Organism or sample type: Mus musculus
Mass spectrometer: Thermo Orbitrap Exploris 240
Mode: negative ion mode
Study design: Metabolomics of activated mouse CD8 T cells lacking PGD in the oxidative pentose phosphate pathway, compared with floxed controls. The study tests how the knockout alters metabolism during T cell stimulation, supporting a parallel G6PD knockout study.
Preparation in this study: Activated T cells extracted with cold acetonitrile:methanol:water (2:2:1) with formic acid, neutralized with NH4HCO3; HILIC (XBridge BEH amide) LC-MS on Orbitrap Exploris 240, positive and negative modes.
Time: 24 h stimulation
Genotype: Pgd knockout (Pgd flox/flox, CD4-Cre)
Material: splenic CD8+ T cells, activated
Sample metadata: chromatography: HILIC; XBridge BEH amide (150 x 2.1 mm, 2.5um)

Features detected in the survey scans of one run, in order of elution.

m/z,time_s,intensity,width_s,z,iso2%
437.257,115,6.8e4,8,-,-
259.118,115,6.7e4,11,-,-
183.013,115,6.6e4,8,-,-
168.989,115,6.4e4,9,-,-
212.979,115,6.0e4,8,-,-
499.150,115,5.6e4,10,-,-
337.055,115,5.3e4,8,-,-
513.166,115,5.0e4,9,-,-
397.225,115,4.9e4,8,-,-
105.920,115,4.7e4,9,-,-
409.166,115,4.5e4,6,-,-
395.150,115,4.3e4,9,-,-
353.214,115,4.2e4,8,-,-
290.997,115,4.1e4,10,-,-
363.220,115,3.3e4,9,-,-
235.841,116,5.6e5,26,1,86
315.137,116,5.1e5,8,1,6
179.919,116,2.3e5,24,-,-
226.018,116,2.2e5,13,1,-
229.054,116,1.6e5,8,-,-
267.813,116,1.5e5,15,-,-
351.126,116,1.4e5,9,1,-
269.812,116,1.3e5,15,-,-
249.150,116,1.2e5,7,1,22
323.169,116,1.1e5,8,1,49
277.145,116,1.1e5,8,-,-
337.185,116,1.0e5,8,-,-
181.917,116,8.9e4,23,-,-
485.135,116,8.6e4,9,1,-
215.067,116,7.4e4,7,-,-
266.101,116,6.2e4,7,-,-
118.993,116,3.9e4,6,-,-
178.881,117,7.4e5,8,-,-
203.002,117,3.3e5,14,1,-
283.111,117,2.7e5,8,1,-
434.308,117,2.6e5,7,1,-
309.154,117,1.2e5,7,-,-
135.945,117,1.2e5,8,-,-
283.138,117,8.6e4,7,-,-
282.058,117,6.4e4,6,-,-
162.982,117,5.1e4,9,-,-
278.636,117,4.9e4,4,-,-
137.941,117,4.0e4,7,-,-
180.879,118,3.0e5,14,-,-
270.026,118,1.0e5,8,-,-
181.054,118,8.7e4,8,-,-
135.929,118,6.9e4,23,-,-
267.109,118,6.8e4,6,-,-
295.138,118,4.8e4,7,-,-
150.902,118,4.7e4,16,-,-
397.205,118,4.4e4,7,-,-
187.013,118,3.8e4,10,-,-
406.277,118,3.4e4,5,-,-
212.002,119,2.3e5,10,1,-
162.903,119,2.0e5,18,-,-
230.013,119,9.2e4,14,-,-
164.901,119,8.2e4,16,-,-
399.220,119,7.1e4,7,-,-
211.134,119,5.2e4,10,-,-
297.244,121,4.1e5,6,1,-
277.018,121,3.0e5,9,1,-
209.082,121,6.1e4,8,-,-
236.096,121,5.2e4,6,-,-
341.178,121,4.2e4,8,-,-
242.013,122,4.6e5,11,1,-
215.838,122,4.0e5,8,-,-
269.213,122,3.6e5,5,1,-
223.134,122,1.1e5,8,1,-
287.106,122,5.7e4,5,-,-
283.228,122,5.4e4,5,-,-
327.164,122,4.4e4,8,-,-
129.056,123,5.3e5,10,1,-
116.907,123,2.6e5,7,-,-
253.145,123,2.5e5,8,1,-
118.904,123,2.4e5,7,-,-
239.998,123,2.2e5,8,-,-
160.897,123,7.8e4,7,-,-
156.067,123,7.3e4,7,-,-
162.894,123,7.1e4,7,-,-
120.901,123,6.4e4,7,-,-
388.252,123,4.6e4,5,-,-
241.181,123,3.7e4,5,-,-
282.021,125,1.8e5,5,-,-
211.053,125,5.1e4,7,-,-
239.130,126,5.2e5,6,1,-
215.838,126,4.8e5,22,-,-
280.622,126,3.7e5,7,-,-
239.149,126,2.8e5,6,2,-
217.836,126,2.2e5,28,-,-
393.041,126,9.1e4,6,-,-
413.200,126,8.1e4,8,-,-
240.139,126,7.4e4,7,-,-
279.615,126,5.5e4,6,-,-
195.139,126,5.3e4,7,-,-
479.305,126,4.3e4,6,-,-
247.028,126,4.1e4,7,-,-
207.012,127,1.1e5,6,-,-
409.404,127,4.9e4,7,-,-
203.120,127,4.8e4,6,-,-
341.268,127,4.8e4,6,-,-
423.420,127,3.7e4,6,-,-
415.215,127,3.3e4,9,-,-
299.260,129,5.5e5,5,1,-
225.133,129,4.8e5,5,2,-
248.080,129,3.8e5,5,2,-
367.064,129,1.1e5,5,-,-
451.273,129,8.1e4,5,-,-
381.373,129,7.7e4,6,-,-
241.072,129,6.8e4,5,-,-
395.389,129,4.2e4,5,-,-
182.096,129,3.8e4,8,-,-
483.170,130,4.4e5,5,1,-
125.900,130,3.4e5,9,-,-
199.007,130,1.3e5,5,-,-
285.244,130,1.2e5,5,-,-
367.357,130,1.1e5,9,1,-
419.256,130,1.0e5,5,-,-
353.341,130,8.1e4,6,-,-
313.239,130,7.5e4,5,-,-
84.951,131,3.3e5,6,-,-
365.341,131,2.6e5,6,-,-
339.325,131,2.5e5,6,1,-
325.312,131,1.9e5,7,1,-
387.326,131,1.1e5,5,-,-
137.024,131,1.0e5,10,-,-
417.240,131,4.8e4,5,-,-
211.117,131,4.0e4,6,-,-
283.244,132,2.9e5,7,-,-
357.278,132,2.6e5,4,1,-
118.005,132,2.0e5,55,-,-
337.311,132,1.7e5,4,-,-
256.029,132,1.4e5,4,-,-
566.137,132,1.1e5,4,-,-
227.997,132,8.3e4,14,-,-
333.280,134,5.9e5,5,-,-
347.258,134,4.4e5,4,-,-
73.029,134,4.0e5,31,-,-
189.104,134,3.8e5,5,-,-
668.282,134,3.2e5,6,-,-
232.024,134,2.9e5,4,-,-
243.196,134,2.8e5,4,-,-
433.273,134,2.2e5,4,-,-
72.701,134,2.2e5,4,-,-
368.262,134,2.0e5,5,-,-
379.215,134,1.6e5,5,-,-
251.129,134,1.6e5,5,-,-
319.265,134,1.5e5,4,-,-
285.255,134,1.3e5,4,-,-
313.286,134,1.1e5,7,-,-
224.803,134,8.2e4,21,-,-
268.852,134,7.3e4,24,-,-
119.035,134,4.8e4,7,-,-
226.801,134,4.2e4,13,-,-
295.264,135,6.6e5,5,1,-
623.201,135,6.3e5,6,1,-
269.140,135,5.2e5,7,1,-
335.153,135,5.2e5,4,-,-
717.298,135,4.5e5,7,-,-
188.096,135,4.0e5,5,-,-
405.242,135,3.0e5,4,-,-
377.199,135,2.7e5,5,-,-
284.275,135,1.9e5,4,-,-
670.298,135,1.6e5,7,-,-
689.268,135,1.6e5,4,-,-
293.249,135,1.5e5,4,-,-
235.954,135,1.4e5,3,-,-
155.874,135,1.3e5,27,-,-
291.233,135,1.0e5,4,-,-
686.292,135,9.7e4,4,-,-
270.850,135,7.9e4,24,-,-
328.232,136,7.4e5,4,-,-
148.907,136,7.1e5,28,-,-
686.196,136,4.7e5,6,1,-
70.816,136,2.6e5,3,-,-
388.154,136,2.6e5,7,-,-
339.925,136,2.5e5,15,-,-
372.195,136,2.3e5,4,-,-
71.067,136,2.0e5,6,-,-
489.325,136,1.7e5,6,-,-
343.284,136,1.7e5,4,-,-
377.235,136,1.5e5,4,-,-
70.313,136,1.4e5,5,-,-
127.897,136,1.0e5,23,-,-
306.769,136,7.5e4,16,-,-
161.914,137,4.8e5,9,-,-
249.186,137,3.3e5,5,-,-
231.943,137,1.5e5,13,-,-
188.904,137,1.4e5,11,-,-
239.837,137,1.3e5,8,-,-
246.805,137,9.3e4,17,-,-
525.489,138,7.6e5,4,-,-
672.293,138,6.6e5,6,1,-
735.269,138,4.2e5,5,-,-
344.164,138,3.5e5,5,-,-
315.254,138,3.3e5,5,-,-
535.473,138,3.3e5,4,-,-
461.293,138,2.4e5,5,-,-
299.259,138,2.4e5,5,-,-
732.295,138,2.2e5,6,-,-
896.544,138,2.1e5,4,-,-
